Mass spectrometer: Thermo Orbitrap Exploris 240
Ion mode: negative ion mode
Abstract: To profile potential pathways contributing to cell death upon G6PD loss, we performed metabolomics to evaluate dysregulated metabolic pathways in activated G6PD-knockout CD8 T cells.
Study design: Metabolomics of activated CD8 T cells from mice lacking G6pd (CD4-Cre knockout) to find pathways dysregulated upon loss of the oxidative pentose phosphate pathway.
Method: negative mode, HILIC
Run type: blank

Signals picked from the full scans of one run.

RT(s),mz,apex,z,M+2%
186,321.895,1.5e4,-,-
186,304.870,1.2e4,-,-
186,276.943,1.1e4,-,-
186,103.040,1.1e4,-,-
186,426.851,1.0e4,-,-
187,416.841,9.5e4,-,-
187,145.971,3.9e4,-,-
187,142.996,2.7e4,-,-
187,220.887,2.6e4,-,-
187,546.825,2.1e4,-,-
187,432.815,1.9e4,-,-
187,400.894,1.4e4,-,-
187,351.874,1.4e4,-,-
187,449.849,1.2e4,-,-
187,223.919,1.1e4,-,-
187,112.999,8.2e3,-,-
188,227.718,6.8e4,-,-
188,300.904,6.0e4,-,-
188,220.179,2.7e4,-,-
188,260.880,2.2e4,-,-
188,295.907,1.9e4,-,-
188,340.896,1.6e4,-,-
188,384.886,1.6e4,-,-
188,121.015,1.5e4,-,-
188,180.999,1.5e4,-,-
188,138.999,1.5e4,-,-
188,274.925,1.3e4,-,-
188,419.858,1.2e4,-,-
188,442.834,1.1e4,-,-
189,440.860,7.5e4,-,-
189,288.896,6.2e4,-,-
189,176.976,6.0e4,-,-
189,91.040,2.6e4,-,-
189,428.849,1.8e4,-,-
189,289.891,1.8e4,-,-
189,401.871,1.6e4,-,-
189,361.876,1.5e4,-,-
189,389.875,1.4e4,-,-
189,407.858,1.2e4,-,-
189,311.881,1.2e4,-,-
189,232.024,1.2e4,-,-
189,72.970,1.1e4,-,-
189,556.794,1.1e4,-,-
189,125.899,9.9e3,-,-
189,422.844,9.6e3,-,-
190,204.971,8.5e4,-,-
190,160.949,3.5e4,-,-
190,206.911,2.7e4,-,-
190,188.941,2.4e4,-,-
190,534.814,1.6e4,-,-
190,366.844,1.3e4,-,-
191,184.968,9.4e4,-,-
191,440.886,5.9e4,-,-
191,506.832,5.3e4,-,-
191,347.886,4.9e4,-,-
191,310.935,3.7e4,-,-
191,522.806,2.7e4,-,-
191,394.859,2.7e4,-,-
191,354.876,2.3e4,-,-
191,98.025,2.0e4,-,-
191,350.885,1.8e4,-,-
191,402.872,1.6e4,-,-
191,326.909,1.5e4,-,-
191,410.833,1.1e4,-,-
191,432.873,1.0e4,-,-
191,338.860,1.0e4,-,-
192,164.978,6.2e4,-,-
192,484.850,5.0e4,-,-
192,378.886,4.8e4,-,-
192,526.819,2.5e4,-,-
192,628.771,2.2e4,-,-
192,86.025,1.6e4,-,-
192,482.871,1.5e4,-,-
193,356.904,7.5e4,-,-
193,312.914,6.1e4,-,-
193,456.834,3.5e4,-,-
193,355.872,3.4e4,-,-
193,456.860,3.0e4,-,-
193,326.852,2.3e4,-,-
193,434.855,2.1e4,-,-
193,296.908,1.5e4,-,-
193,478.842,1.3e4,-,-
193,525.823,1.3e4,-,-
193,395.855,1.2e4,-,-
193,403.867,1.2e4,-,-
193,149.001,1.1e4,-,-
193,540.820,1.1e4,-,-
194,294.930,3.8e4,-,-
194,612.796,3.4e4,-,-
194,410.861,2.2e4,-,-
194,421.853,2.0e4,-,-
194,113.022,1.9e4,-,-
194,412.873,1.5e4,-,-
194,371.872,1.4e4,-,-
194,450.829,1.2e4,-,-
194,312.876,1.2e4,-,-
194,281.878,1.1e4,-,-
194,448.841,1.1e4,-,-
194,297.047,9.1e3,-,-
196,500.825,3.6e4,-,-
196,376.906,3.4e4,-,-
196,334.922,2.7e4,-,-
196,418.848,2.2e4,-,-
196,121.016,2.2e4,-,-
196,462.868,1.9e4,-,-
196,156.953,1.6e4,-,-
196,156.955,1.1e4,-,-
197,350.870,9.5e4,-,-
197,229.935,2.4e4,-,-
197,357.879,1.7e4,-,-
197,532.824,1.7e4,-,-
197,648.758,1.3e4,-,-
197,223.100,1.1e4,-,-
197,364.872,1.1e4,-,-
197,301.904,9.8e3,-,-
198,145.984,3.5e4,-,-
198,348.882,2.2e4,-,-
198,136.983,2.1e4,-,-
198,490.850,1.8e4,-,-
198,199.134,1.2e4,-,-
198,228.205,1.1e4,-,-
199,140.978,9.4e4,-,-
199,189.943,3.3e4,-,-
199,359.891,2.3e4,-,-
199,124.002,1.9e4,-,-
199,564.804,1.7e4,-,-
199,98.025,1.5e4,-,-
199,432.865,1.3e4,-,-
199,212.970,1.2e4,-,-
199,407.858,1.0e4,-,-
199,204.085,9.7e3,-,-
199,426.837,8.5e3,-,-
200,322.886,2.3e4,-,-
200,230.936,1.5e4,-,-
200,379.860,1.4e4,-,-
200,474.835,1.0e4,-,-
200,283.119,1.0e4,-,-
201,74.996,3.1e4,-,-
201,75.020,2.4e4,-,-
201,75.023,2.3e4,-,-
201,512.832,2.0e4,-,-
201,466.852,1.6e4,-,-
201,438.865,1.4e4,-,-
201,77.970,1.2e4,-,-
201,177.092,1.1e4,-,-
201,72.009,1.1e4,-,-
201,503.841,1.0e4,-,-
202,227.718,6.7e4,-,-
202,75.016,2.4e4,-,-
202,274.925,1.5e4,-,-
202,278.922,1.5e4,-,-
202,168.981,1.4e4,-,-
202,72.970,1.3e4,-,-
202,457.837,1.1e4,-,-
202,90.986,1.1e4,-,-
202,163.061,1.1e4,-,-
202,197.093,9.2e3,-,-
202,281.914,8.5e3,-,-
203,75.013,4.6e4,-,-
203,75.016,2.8e4,-,-
203,75.017,2.1e4,-,-
203,74.995,2.1e4,-,-
203,111.025,1.9e4,-,-
203,136.991,1.8e4,-,-
203,566.812,1.7e4,-,-
203,632.783,1.4e4,-,-
203,178.963,1.2e4,-,-
203,74.984,1.1e4,-,-
203,429.839,1.1e4,-,-
203,266.914,9.6e3,-,-
203,158.127,9.5e3,-,-
203,254.961,8.8e3,-,-
204,167.071,1.0e4,-,-
204,130.087,8.3e3,-,-
205,580.779,9.2e3,-,-
205,391.853,8.4e3,-,-
207,420.855,4.9e4,-,-
207,197.097,1.2e4,-,-
207,404.877,1.1e4,-,-
207,155.947,1.1e4,-,-
207,366.844,9.5e3,-,-
207,160.015,8.3e3,-,-
208,361.887,1.6e4,-,-
208,152.035,1.4e4,-,-
208,400.859,1.4e4,-,-
208,442.834,1.4e4,-,-
208,486.826,1.2e4,-,-
208,482.855,9.9e3,-,-
208,179.011,8.1e3,-,-
209,460.847,1.8e4,-,-
209,289.891,1.6e4,-,-
209,362.905,1.1e4,-,-
209,362.885,1.1e4,-,-
209,140.940,9.8e3,-,-
210,542.794,1.3e4,-,-
210,223.919,1.1e4,-,-
210,235.170,1.1e4,-,-
210,361.869,9.7e3,-,-
211,234.932,7.5e4,-,-
211,259.932,1.6e4,-,-
